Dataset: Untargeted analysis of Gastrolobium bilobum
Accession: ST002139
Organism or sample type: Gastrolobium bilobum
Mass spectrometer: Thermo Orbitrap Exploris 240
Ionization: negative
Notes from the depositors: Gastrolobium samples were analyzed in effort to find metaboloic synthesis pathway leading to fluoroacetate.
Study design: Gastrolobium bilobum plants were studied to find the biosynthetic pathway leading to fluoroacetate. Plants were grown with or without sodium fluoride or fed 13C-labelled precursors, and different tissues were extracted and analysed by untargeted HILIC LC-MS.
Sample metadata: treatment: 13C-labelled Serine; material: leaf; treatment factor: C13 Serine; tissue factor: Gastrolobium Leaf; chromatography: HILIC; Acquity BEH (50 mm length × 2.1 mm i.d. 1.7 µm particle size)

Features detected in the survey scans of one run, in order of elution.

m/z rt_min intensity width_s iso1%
108.029 1.99 5.6e4 1 -
165.023 1.99 5.3e4 3 -
157.012 1.99 5.2e4 1 -
261.059 1.99 5.2e4 2 -
195.033 1.99 4.9e4 1 -
129.976 1.99 3.1e5 4 -
144.030 1.99 1.8e5 1 -
189.997 1.99 1.2e5 1 -
226.996 1.99 1.1e5 1 -
234.023 1.99 1.0e5 5 -
130.051 1.99 1.0e5 1 -
198.038 1.99 6.9e4 1 -
192.023 1.99 5.3e4 2 -
129.019 1.99 1.4e5 2 -
212.018 1.99 1.3e5 1 -
230.998 1.99 6.4e4 10 -
227.058 1.99 7.0e4 3 -
98.907 2.00 1.1e5 5 -
435.894 2.00 1.0e5 4 -
142.897 2.00 5.0e4 4 -
197.963 2.00 1.7e5 4 -
307.067 2.00 1.3e5 1 -
326.903 2.00 2.4e5 4 -
258.916 2.00 1.5e5 9 -
136.863 2.01 4.6e5 4 -
224.803 2.01 8.1e4 5 -
138.860 2.01 8.1e4 2 -
183.000 2.01 7.3e4 3 -
157.872 2.01 8.8e4 2 -
180.900 2.01 5.0e4 4 -
210.008 2.01 6.9e4 1 -
190.928 2.01 4.6e5 9 -
243.018 2.02 2.3e5 1 -
311.006 2.02 1.7e5 1 -
118.051 2.02 2.9e5 1 -
397.096 2.02 2.8e5 1 -
346.099 2.02 2.0e5 1 -
68.996 2.02 9.8e4 1 -
174.077 2.02 8.6e4 1 -
353.070 2.02 5.3e5 1 12
302.073 2.02 4.7e5 1 9
275.054 2.02 4.2e5 1 14
285.083 2.02 2.4e5 1 -
283.103 2.02 2.2e5 1 -
319.080 2.02 1.2e5 1 -
403.067 2.02 8.7e4 1 -
101.024 2.02 7.0e4 1 -
131.035 2.02 6.3e4 1 -
227.053 2.02 5.5e4 3 -
221.067 2.02 5.3e4 1 -
389.130 2.02 1.2e5 1 -
390.001 2.02 1.2e5 1 -
345.104 2.02 8.8e4 1 -
457.988 2.02 7.7e4 1 -
89.024 2.02 5.8e5 5 6
402.162 2.02 2.0e5 1 -
226.996 2.02 1.3e5 2 -
150.049 2.02 1.1e5 1 -
290.086 2.02 8.2e4 1 -
433.156 2.02 6.1e4 1 -
353.951 2.02 6.0e4 1 -
111.009 2.02 5.8e4 1 -
373.135 2.03 6.2e5 1 22
254.026 2.03 4.3e5 1 -
327.130 2.03 3.8e5 1 13
258.979 2.03 3.2e5 1 -
446.188 2.03 2.7e5 1 -
163.061 2.03 2.7e5 2 -
390.125 2.03 2.2e5 1 -
120.032 2.03 1.8e5 2 -
441.123 2.03 1.8e5 1 -
302.047 2.03 1.8e5 1 -
310.078 2.03 1.2e5 1 -
173.009 2.03 1.1e5 1 -
363.106 2.03 1.1e5 1 -
233.936 2.03 1.0e5 2 -
215.950 2.03 9.1e4 1 -
304.985 2.03 7.4e4 1 -
431.141 2.03 6.6e4 1 -
331.969 2.03 5.9e4 1 -
246.059 2.03 5.6e4 1 -
326.967 2.03 5.4e4 1 -
285.963 2.03 5.4e4 1 -
292.016 2.03 5.1e4 1 -
263.981 2.03 5.1e4 1 -
322.013 2.03 2.7e5 1 -
99.009 2.03 1.3e5 1 -
217.976 2.03 9.3e4 1 -
304.034 2.03 8.9e4 1 -
327.078 2.03 6.3e4 1 -
292.067 2.03 6.2e4 1 -
395.066 2.03 5.9e4 1 -
332.096 2.03 1.4e5 1 -
217.947 2.03 5.7e4 1 -
269.088 2.03 2.1e5 1 -
68.996 2.03 1.4e5 1 -
294.044 2.03 5.9e4 3 -
305.065 2.04 6.0e4 1 -
332.084 2.04 5.1e4 1 -
307.053 2.04 6.7e4 1 -
233.028 2.04 4.9e4 3 -
217.083 2.04 3.6e5 1 -
146.966 2.04 3.0e5 3 -
239.065 2.04 1.2e5 1 -
220.008 2.05 6.4e4 3 -
250.018 2.05 5.6e4 4 -
344.040 2.05 2.2e5 1 30
366.022 2.05 5.7e4 1 -
182.978 2.05 7.7e4 2 -
191.045 2.06 9.1e4 2 -
394.891 2.06 2.0e5 2 -
277.037 2.06 1.1e5 2 29
191.068 2.06 7.4e4 1 -
462.878 2.06 6.2e4 2 -
247.960 2.06 5.5e4 2 -
367.907 2.06 2.7e5 8 22
160.062 2.07 2.5e5 1 -
68.996 2.07 1.1e5 3 -
250.031 2.07 6.2e4 1 -
228.049 2.07 5.9e4 1 -
297.925 2.07 5.0e4 3 -
523.089 2.07 1.2e5 1 -
507.157 2.07 6.4e4 1 -
299.919 2.08 5.8e5 6 13
377.086 2.08 4.1e5 1 22
491.162 2.08 1.5e5 1 22
305.013 2.08 1.1e5 3 -
505.098 2.08 1.1e5 1 -
431.141 2.08 9.1e4 1 -
477.146 2.08 7.6e4 1 -
447.136 2.08 6.5e4 1 -
349.867 2.08 6.2e4 4 -
399.971 2.08 5.7e4 3 -
341.109 2.08 3.0e5 1 20
418.120 2.08 2.1e5 1 -
66.010 2.08 8.1e4 1 -
190.888 2.08 5.0e4 5 -
293.049 2.08 1.9e5 1 -
469.117 2.08 1.5e5 1 -
521.173 2.08 7.2e4 1 -
355.125 2.08 6.3e4 1 -
426.956 2.08 5.2e4 2 -
401.130 2.08 3.7e5 1 26
547.188 2.08 2.1e5 1 38
290.981 2.08 7.3e4 2 -
391.101 2.08 6.9e4 1 -
215.033 2.09 1.8e5 1 -
242.052 2.09 1.8e5 1 -
288.955 2.09 1.4e5 3 -
327.031 2.09 3.1e5 1 14
321.083 2.09 6.6e4 1 -
249.015 2.09 6.0e4 4 -
395.018 2.09 7.8e4 2 -
146.035 2.09 7.4e4 5 -
405.101 2.10 6.2e5 2 19
505.178 2.10 4.4e5 1 20
359.120 2.10 3.4e5 1 13
376.110 2.10 2.4e5 1 -
349.091 2.10 1.3e5 1 -
174.956 2.10 7.1e4 6 -
427.108 2.10 2.3e5 1 -
349.075 2.10 1.1e5 1 -
363.091 2.10 6.6e4 2 -
281.088 2.10 4.9e5 1 -
349.024 2.10 1.2e5 1 -
273.979 2.10 1.6e5 4 -
203.104 2.10 9.3e4 1 -
449.088 2.10 7.8e4 1 -
459.183 2.10 7.8e4 1 -
290.992 2.10 6.6e4 1 -
331.996 2.11 5.1e5 1 15
313.113 2.11 3.7e5 1 13
359.107 2.11 3.3e5 1 -
281.037 2.11 2.9e5 1 -
381.100 2.11 1.8e5 1 -
285.990 2.11 1.6e5 1 -
291.131 2.11 1.5e5 1 -
391.056 2.11 9.8e4 1 -
329.058 2.11 7.8e4 1 -
182.999 2.11 7.6e4 4 -
89.024 2.11 5.4e5 1 -
230.039 2.11 2.2e5 1 -
68.996 2.11 1.2e5 2 -
365.072 2.11 5.4e4 2 -
127.051 2.11 1.3e5 1 -
207.051 2.11 1.1e5 2 -
365.021 2.11 6.3e4 2 -
547.188 2.11 2.0e5 1 -
318.081 2.11 1.5e5 1 -
272.087 2.11 1.4e5 1 -
321.091 2.11 1.2e5 1 -
275.097 2.11 1.2e5 1 -
299.097 2.11 9.3e4 1 -
343.099 2.11 9.2e4 1 -
174.029 2.11 5.1e4 1 -
245.967 2.12 2.3e5 1 -
172.023 2.12 1.8e5 1 -
234.070 2.12 1.6e5 1 -
418.120 2.12 1.3e5 1 -
345.091 2.12 1.1e5 1 -
290.952 2.12 9.3e4 1 -
402.134 2.12 7.0e4 1 -
239.065 2.12 6.2e4 3 -
248.973 2.12 5.6e4 1 -
105.039 2.12 5.8e5 1 -
288.031 2.12 1.6e5 1 -
246.970 2.12 1.4e5 1 -
258.071 2.12 1.3e5 1 -
291.041 2.12 1.3e5 1 -
216.024 2.12 1.2e5 1 -
290.969 2.12 1.2e5 1 -
293.979 2.12 9.9e4 1 -
227.061 2.12 9.1e4 3 -
184.993 2.12 6.1e4 11 -
106.042 2.12 4.4e5 1 -
135.030 2.12 3.2e5 2 -
311.022 2.12 1.8e5 1 -
249.942 2.12 1.6e5 2 -
261.081 2.12 1.4e5 1 -
397.070 2.12 1.4e5 1 -
116.929 2.12 1.2e5 1 -
189.940 2.12 9.4e4 3 -
267.021 2.12 8.4e4 1 -
192.054 2.12 6.1e4 1 -
408.881 2.12 6.0e4 1 -
331.984 2.12 4.6e5 1 -
357.104 2.12 4.4e5 1 -
401.130 2.12 4.3e5 1 -
390.870 2.12 4.0e5 6 -
341.109 2.12 3.4e5 1 -
327.093 2.12 2.5e5 1 -
236.078 2.12 2.2e5 1 -
143.952 2.12 1.4e5 2 -
267.953 2.12 1.1e5 1 -
362.876 2.12 7.4e4 1 -
85.030 2.12 5.0e4 2 -
243.035 2.13 3.8e5 1 -
188.942 2.13 3.4e5 2 -
296.981 2.13 3.1e5 3 -
238.043 2.13 2.9e5 1 -
245.984 2.13 2.6e5 2 -
355.046 2.13 2.5e5 1 -
185.947 2.13 1.9e5 2 -
203.937 2.13 1.5e5 2 -
227.055 2.13 1.5e5 2 -
173.009 2.13 1.5e5 3 -
175.942 2.13 1.2e5 4 -
527.120 2.13 1.2e5 1 -
571.120 2.13 1.1e5 1 -
157.931 2.13 1.1e5 3 -
325.078 2.13 9.1e4 1 -
341.065 2.13 8.1e4 1 -
142.945 2.13 7.6e4 4 -
349.036 2.13 7.3e4 2 -
393.063 2.13 5.3e4 2 -
438.111 2.13 2.8e5 1 -
301.948 2.13 2.3e5 1 -
341.095 2.13 2.0e5 1 -
289.041 2.13 2.0e5 1 -
274.973 2.13 1.7e5 1 -
186.934 2.13 1.5e5 2 -
355.111 2.13 1.4e5 1 -
346.978 2.13 7.8e4 3 -
57.983 2.13 5.7e4 2 -
549.139 2.13 3.1e5 1 -
527.157 2.13 2.5e5 1 -
176.044 2.13 2.3e5 1 -
425.076 2.13 1.6e5 1 -
193.035 2.13 1.5e5 2 -
68.002 2.13 1.4e5 2 -
72.009 2.13 1.3e5 1 -
66.010 2.13 1.2e5 2 -
307.101 2.14 4.2e5 1 -
192.023 2.14 3.5e5 3 -
158.021 2.14 3.2e5 1 -
120.032 2.14 2.1e5 2 -
193.026 2.14 2.0e5 2 -
115.015 2.14 1.7e5 1 -
111.009 2.14 1.1e5 2 -
129.019 2.14 4.0e5 4 -
365.065 2.14 1.9e5 1 -
100.934 2.14 1.3e5 1 -
229.002 2.14 8.8e4 1 -
186.982 2.14 8.0e4 2 -
115.004 2.14 7.6e4 3 -
193.060 2.14 4.4e5 4 -
344.979 2.14 7.4e4 7 -
103.004 2.14 7.2e4 2 -
297.032 2.14 4.1e5 1 -
166.044 2.14 2.2e5 5 -
114.020 2.14 2.1e5 1 -
227.057 2.14 1.5e5 2 -
168.971 2.14 1.1e5 1 -
105.019 2.14 1.1e5 1 -
230.971 2.14 1.1e5 5 -
148.033 2.14 9.9e4 4 -
483.118 2.14 9.6e4 2 -
493.073 2.14 9.5e4 1 -
345.056 2.14 7.3e4 1 -
204.086 2.14 7.1e4 2 -
101.024 2.14 6.3e4 4 -
229.023 2.14 6.1e4 1 -
449.072 2.15 1.5e5 1 -
301.056 2.15 1.5e5 1 -
161.045 2.15 1.2e5 4 -
167.023 2.15 6.0e4 1 -
180.059 2.15 2.3e5 2 -
404.028 2.15 2.2e5 1 -
317.980 2.15 1.3e5 3 -
281.986 2.15 8.6e4 1 -
192.054 2.15 6.2e4 1 -
363.025 2.15 3.5e5 1 -
439.117 2.15 3.1e5 1 -
507.105 2.15 1.2e5 1 -
349.036 2.15 1.0e5 2 -
517.060 2.15 8.8e4 1 -
239.065 2.15 8.7e4 1 -
189.005 2.15 8.5e4 1 -
333.042 2.15 6.4e4 1 -
353.069 2.15 5.7e5 1 -
93.008 2.15 5.1e5 8 -
149.056 2.15 1.4e5 1 -
68.996 2.15 1.2e5 2 -
421.056 2.15 9.1e4 2 -
126.905 2.15 7.1e4 5 -
345.092 2.16 2.3e5 1 -
391.871 2.16 1.1e5 6 -
388.022 2.16 6.4e4 1 -
269.980 2.16 7.5e4 1 -
196.054 2.16 5.5e4 3 -
300.081 2.16 4.5e5 1 -
376.055 2.16 2.1e5 4 -
327.093 2.16 1.1e5 2 -
486.054 2.16 5.8e4 1 -
174.088 2.16 3.4e5 1 -
322.063 2.16 2.7e5 1 -
357.104 2.16 2.1e5 1 -
341.109 2.16 1.6e5 1 -
360.091 2.16 1.3e5 1 -
306.142 2.16 1.3e5 1 -
344.083 2.16 7.3e4 1 -
305.049 2.17 5.5e5 1 8
338.109 2.17 5.3e5 1 17
254.052 2.17 4.5e5 1 13
315.081 2.17 4.1e5 1 12
128.035 2.17 3.6e5 1 -
337.063 2.17 3.0e5 1 -
286.974 2.17 3.0e5 1 -
102.056 2.17 2.0e5 1 -
214.033 2.17 1.9e5 1 -
355.046 2.17 1.5e5 1 -
332.019 2.17 1.3e5 1 -
231.023 2.17 1.1e5 1 -
245.971 2.17 9.8e4 1 -
141.936 2.17 6.4e4 1 -
331.984 2.17 4.5e5 2 19
366.152 2.17 1.2e5 1 -
359.045 2.17 8.1e4 1 -
215.033 2.17 2.9e5 1 -
431.092 2.17 1.4e5 1 -
68.996 2.17 1.0e5 1 -
217.030 2.17 9.8e4 1 -
547.188 2.17 6.1e4 1 -
336.947 2.17 5.8e4 1 -
311.110 2.17 3.2e5 1 12
293.049 2.17 1.8e5 1 -
242.052 2.17 1.5e5 1 -
236.015 2.17 1.3e5 1 -
453.074 2.17 5.0e4 1 -
267.021 2.18 2.1e5 2 -
273.020 2.18 6.6e4 3 -
82.972 2.18 6.3e4 10 -
230.941 2.18 5.6e4 1 -
237.062 2.18 1.9e5 7 -
189.005 2.18 5.4e4 1 -
365.073 2.18 4.9e4 2 -
216.024 2.18 2.2e5 2 -
416.092 2.18 9.7e4 3 -
100.934 2.18 5.9e4 4 -
344.964 2.18 5.0e4 2 -
68.996 2.18 1.2e5 1 -
227.060 2.18 9.3e4 4 -
345.092 2.19 2.3e5 2 -
244.985 2.19 8.9e4 7 -
335.009 2.19 8.8e4 2 -
461.151 2.19 2.4e5 1 -
269.088 2.19 1.2e5 1 -
383.084 2.19 2.8e5 3 -
332.084 2.19 1.3e5 1 -
377.085 2.19 8.2e4 1 -
455.102 2.19 6.8e4 1 -
484.080 2.19 5.8e4 2 -
276.976 2.19 4.9e4 2 -
387.115 2.20 2.7e5 1 -
533.172 2.20 1.3e5 1 -
305.013 2.20 1.2e5 4 -
404.105 2.20 1.2e5 1 -
405.101 2.20 3.6e5 2 20
273.979 2.20 1.7e5 5 -
379.085 2.20 7.6e4 2 -
